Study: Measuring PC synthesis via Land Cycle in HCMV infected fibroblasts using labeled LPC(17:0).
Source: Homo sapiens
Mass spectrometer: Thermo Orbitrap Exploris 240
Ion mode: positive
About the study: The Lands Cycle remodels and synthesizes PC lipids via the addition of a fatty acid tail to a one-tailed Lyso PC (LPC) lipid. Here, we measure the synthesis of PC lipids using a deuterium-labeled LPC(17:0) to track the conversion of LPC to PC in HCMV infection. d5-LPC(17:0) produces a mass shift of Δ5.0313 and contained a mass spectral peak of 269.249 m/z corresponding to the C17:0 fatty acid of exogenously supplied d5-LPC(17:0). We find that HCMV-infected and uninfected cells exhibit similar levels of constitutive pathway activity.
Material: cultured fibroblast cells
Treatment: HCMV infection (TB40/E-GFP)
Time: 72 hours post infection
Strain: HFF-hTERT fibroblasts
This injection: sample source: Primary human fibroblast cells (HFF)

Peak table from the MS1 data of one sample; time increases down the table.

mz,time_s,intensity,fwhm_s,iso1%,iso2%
668.596,516,5.4e5,3,61,-
548.504,516,2.7e5,35,42,-
664.499,516,2.7e5,34,-,-
705.481,516,1.2e5,13,-,-
502.410,516,1.2e5,17,-,-
755.659,516,1.1e5,6,-,-
810.717,516,1.1e5,18,-,-
442.228,516,1.1e5,4,-,-
826.631,517,3.7e5,9,-,-
916.679,518,1.2e5,7,-,-
735.573,518,1.0e5,18,-,-
741.644,518,3.9e5,49,-,-
780.588,518,3.3e5,6,44,-
744.635,518,3.3e5,50,-,-
893.763,518,2.9e5,21,-,-
754.656,518,2.2e5,25,-,-
883.779,518,2.0e5,24,-,-
622.613,518,1.8e5,4,-,-
914.765,518,1.4e5,17,-,-
851.672,518,1.3e5,7,-,-
666.639,518,1.2e5,6,-,-
888.765,518,1.2e5,4,-,-
702.639,518,9.8e4,4,-,-
758.606,519,9.7e5,6,54,24
700.655,519,1.7e5,28,-,-
619.549,519,1.6e5,21,-,-
912.765,519,1.2e5,7,-,-
603.535,520,8.4e5,30,-,-
902.667,520,3.3e5,5,-,-
650.645,520,2.1e5,6,-,-
666.603,520,1.4e5,19,-,-
889.732,520,1.2e5,17,-,-
857.761,520,1.1e5,8,-,-
643.528,520,7.2e5,15,44,-
722.666,520,7.0e5,6,60,-
878.686,520,2.9e5,4,61,-
831.666,520,2.5e5,11,-,-
856.705,520,2.2e5,4,-,-
850.657,520,1.6e5,3,-,-
890.661,520,1.2e5,12,-,-
698.593,520,1.2e5,9,-,-
874.713,520,1.2e5,14,-,-
448.269,520,1.1e5,5,-,-
1272.054,521,1.0e6,39,-,-
809.672,521,7.6e5,27,-,-
869.682,521,6.5e5,14,-,-
892.679,521,6.2e5,11,56,-
1459.212,521,5.8e5,4,94,35
698.255,521,5.5e5,7,65,49
892.759,521,4.9e5,35,-,-
1274.061,521,4.0e5,34,42,-
632.635,521,3.9e5,4,52,-
851.753,521,3.8e5,26,-,-
882.775,521,3.7e5,26,-,-
868.759,521,3.7e5,34,-,-
909.794,521,3.5e5,27,-,-
828.672,521,3.5e5,21,-,-
894.774,521,2.6e5,28,-,-
773.670,521,2.3e5,29,-,-
896.643,521,2.0e5,11,-,-
805.676,521,1.9e5,29,-,-
899.803,521,1.7e5,4,-,-
789.672,521,1.6e5,8,-,-
950.802,521,1.4e5,6,-,-
720.617,521,1.3e5,24,-,-
871.773,521,1.2e5,3,-,-
572.437,521,1.1e5,22,-,-
732.651,521,1.1e5,6,-,-
551.503,521,1.1e5,21,-,-
429.089,521,1.1e5,6,-,-
866.709,521,1.0e5,8,-,-
877.690,521,9.8e4,3,-,-
1032.842,521,9.5e4,4,-,-
695.722,522,5.4e5,29,29,-
616.603,522,4.6e5,5,61,-
520.509,522,3.7e5,4,-,-
735.734,522,1.6e5,4,-,-
734.633,522,1.4e5,17,-,-
634.613,522,7.2e5,4,37,-
730.616,522,5.9e5,6,56,-
616.581,522,1.2e5,11,-,-
860.696,523,9.7e5,5,61,-
939.834,523,1.5e5,4,-,-
565.519,523,1.9e5,19,-,-
850.670,523,1.6e5,6,-,-
746.666,523,1.5e5,4,-,-
812.616,523,1.3e5,16,-,-
613.182,523,1.1e5,7,-,-
676.660,523,1.1e5,14,-,-
967.640,523,1.1e5,4,-,-
1273.058,524,7.9e5,36,-,-
662.572,524,6.1e5,4,36,-
784.621,524,5.2e5,7,49,-
814.686,524,5.2e5,6,-,-
824.733,524,2.7e5,30,-,-
801.661,524,2.6e5,13,-,-
910.801,524,1.8e5,19,-,-
650.531,524,1.7e5,29,-,-
667.527,524,1.6e5,4,-,-
899.653,524,1.6e5,8,-,-
973.657,524,1.5e5,12,-,-
341.269,524,1.5e5,21,-,-
738.661,524,1.4e5,18,-,-
503.431,524,1.1e5,5,-,-
663.496,525,6.3e5,39,-,-
905.669,525,5.7e5,9,54,-
826.669,525,3.8e5,19,49,-
944.755,525,1.9e5,13,-,-
732.501,525,1.5e5,4,-,-
485.273,525,1.2e5,11,-,-
641.479,525,1.2e5,6,-,-
716.513,525,2.4e5,12,-,-
922.659,525,2.1e5,7,-,-
806.602,525,1.8e5,7,-,-
895.641,525,1.4e5,9,-,-
427.327,525,1.2e5,3,-,-
864.700,526,1.8e5,8,-,-
645.576,527,9.7e5,64,-,-
649.529,527,7.7e5,34,-,-
825.701,527,6.1e5,34,-,-
811.688,527,3.8e5,27,-,-
715.655,527,2.0e5,15,-,-
1002.782,527,1.9e5,3,-,-
895.779,527,1.7e5,35,-,-
884.698,527,1.5e5,26,-,-
484.384,527,1.3e5,33,-,-
813.683,527,8.8e5,11,-,-
1267.099,527,6.7e5,29,-,-
857.681,527,3.0e5,9,45,-
862.712,527,2.8e5,27,-,-
706.614,527,2.7e5,4,-,-
690.639,527,1.6e5,31,-,-
759.574,527,1.4e5,18,-,-
339.345,527,1.3e5,18,-,-
588.511,527,1.3e5,24,-,-
867.747,527,9.9e4,6,-,-
856.676,528,3.3e5,11,-,-
626.573,528,1.8e5,9,-,-
781.675,528,2.4e5,21,-,-
479.320,528,1.5e5,7,-,-
900.663,528,9.8e4,8,-,-
814.715,529,4.4e5,4,-,-
863.695,529,3.2e5,9,-,-
874.654,529,2.3e5,19,-,-
700.609,529,2.2e5,22,42,-
809.625,529,1.3e5,21,-,-
784.667,530,9.9e5,32,56,-
802.632,530,6.4e5,6,-,-
1268.104,530,5.7e5,23,56,-
894.694,530,5.6e5,16,66,-
850.749,530,5.1e5,34,-,-
908.791,530,5.0e5,28,-,-
797.626,530,4.8e5,33,-,-
715.510,530,4.7e5,33,-,-
888.729,530,2.4e5,29,-,-
824.614,530,2.2e5,6,53,-
646.578,530,1.4e5,31,-,-
450.358,530,1.4e5,5,-,-
843.691,530,1.4e5,14,-,-
535.397,530,1.2e5,11,-,-
705.480,530,1.2e5,6,-,-
674.609,530,1.1e5,8,-,-
825.656,530,9.6e4,5,-,-
625.540,530,6.6e5,42,53,-
877.769,530,5.2e5,31,-,-
804.672,530,4.5e5,26,-,-
665.626,530,3.1e5,38,-,-
862.749,530,2.8e5,24,-,-
1442.401,530,2.8e5,4,115,-
770.650,530,2.7e5,9,-,-
745.638,530,2.1e5,46,-,-
834.635,530,2.0e5,7,-,-
835.640,530,1.7e5,9,-,-
988.817,530,1.6e5,8,61,-
810.634,530,1.5e5,12,-,-
734.634,530,1.3e5,7,-,-
750.559,530,1.2e5,4,-,-
654.639,530,1.1e5,6,-,-
834.523,530,1.0e5,6,-,-
777.481,530,9.8e4,6,-,-
918.695,531,2.0e5,17,-,-
709.493,531,1.2e5,24,-,-
626.235,531,1.2e5,17,-,-
945.758,531,1.1e5,6,-,-
829.652,532,7.9e5,8,48,-
928.759,532,3.9e5,24,64,-
493.389,532,2.7e5,32,-,-
850.630,532,2.5e5,7,-,-
716.640,532,2.5e5,3,-,-
888.765,532,1.5e5,21,-,-
464.264,532,1.3e5,23,-,-
429.089,532,1.1e5,7,-,-
848.698,532,1.0e6,22,61,-
828.647,532,9.2e5,6,-,-
644.595,532,8.0e5,4,34,-
723.733,532,4.6e5,4,62,-
830.689,532,4.5e5,23,-,-
803.671,532,2.3e5,12,-,-
721.595,532,1.4e5,4,-,-
826.713,533,6.0e5,31,51,-
